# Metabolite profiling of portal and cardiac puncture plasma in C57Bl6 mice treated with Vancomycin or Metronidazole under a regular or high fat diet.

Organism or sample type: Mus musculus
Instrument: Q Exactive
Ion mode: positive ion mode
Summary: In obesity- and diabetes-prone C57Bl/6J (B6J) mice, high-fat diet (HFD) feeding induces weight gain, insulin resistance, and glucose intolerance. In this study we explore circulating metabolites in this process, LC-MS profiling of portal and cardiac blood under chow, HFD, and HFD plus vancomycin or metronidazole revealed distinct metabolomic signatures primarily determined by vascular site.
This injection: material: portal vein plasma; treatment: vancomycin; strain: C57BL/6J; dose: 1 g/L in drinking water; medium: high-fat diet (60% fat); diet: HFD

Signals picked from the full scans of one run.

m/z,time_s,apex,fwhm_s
530.366,98,2.1e5,4
467.225,98,2.1e5,3
163.074,98,2.0e6,3
149.023,98,1.0e6,4
404.298,98,9.5e5,3
704.452,98,9.5e5,3
299.256,98,7.2e5,4
556.271,98,7.1e5,3
430.313,98,6.1e5,3
227.199,98,6.1e5,4
150.054,98,5.0e5,3
337.141,98,4.8e5,3
297.240,98,4.6e5,5
442.256,98,4.5e5,2
401.287,98,3.8e5,3
668.250,98,3.8e5,3
251.045,98,3.8e5,3
171.137,98,2.8e5,4
477.391,98,2.4e5,5
313.141,98,2.2e5,3
345.254,98,2.0e5,3
395.204,98,1.9e5,3
469.386,98,1.7e5,4
207.173,98,1.7e5,5
263.235,98,1.6e5,5
399.271,98,1.6e5,3
287.219,98,1.6e5,3
690.436,98,2.2e6,3
506.236,98,1.6e6,3
414.225,98,1.3e6,3
279.157,98,1.3e6,3
343.151,98,7.4e5,3
387.271,98,5.4e5,3
518.366,98,4.9e5,5
205.085,98,3.8e5,3
776.508,98,3.5e5,3
294.204,98,3.2e5,2
695.391,98,2.3e5,3
289.235,98,1.9e5,3
385.329,98,1.8e5,3
321.164,99,6.7e5,2
199.168,99,6.1e5,4
390.282,99,5.2e5,3
373.256,99,4.3e5,3
604.402,99,3.4e5,4
319.224,99,3.1e5,5
360.178,99,2.9e5,3
590.386,99,2.9e5,5
225.183,99,2.8e5,4
618.416,99,2.4e5,3
402.281,99,2.3e5,3
459.380,99,2.3e5,4
353.136,99,1.7e5,2
283.261,99,1.7e5,4
445.365,99,1.1e6,8
164.033,99,5.1e5,3
116.052,99,4.3e5,4
269.097,99,3.7e5,3
467.370,99,1.9e5,5
311.292,99,1.8e5,3
376.266,99,4.2e5,3
330.261,99,2.8e5,3
504.277,99,2.6e5,3
446.235,99,2.5e5,2
264.052,99,2.2e5,3
676.420,99,1.5e6,3
446.308,99,1.1e6,5
504.350,99,8.7e5,4
359.240,99,5.9e5,3
442.168,99,4.6e5,3
578.255,99,4.2e5,4
269.246,99,3.1e5,3
443.309,99,3.0e5,3
429.282,99,1.9e5,3
197.153,99,1.5e5,4
662.406,100,1.6e6,3
263.126,100,9.5e5,8
648.390,100,8.6e5,4
223.168,100,7.5e5,5
303.229,100,6.7e5,4
221.152,100,6.2e5,4
474.312,100,5.3e5,2
249.110,100,5.0e5,3
120.088,100,4.7e5,1
487.324,100,4.2e5,3
576.371,100,2.8e5,4
559.380,100,2.7e5,3
734.270,100,2.6e5,3
149.059,100,2.6e5,3
184.096,100,2.0e5,3
95.085,100,1.8e5,9
419.240,100,1.8e5,2
521.418,100,1.8e5,6
519.402,100,1.7e5,4
681.376,100,1.6e5,4
455.297,100,5.1e5,4
149.095,100,2.8e5,4
667.361,100,1.9e5,2
495.290,100,3.6e5,2
285.092,100,2.1e5,3
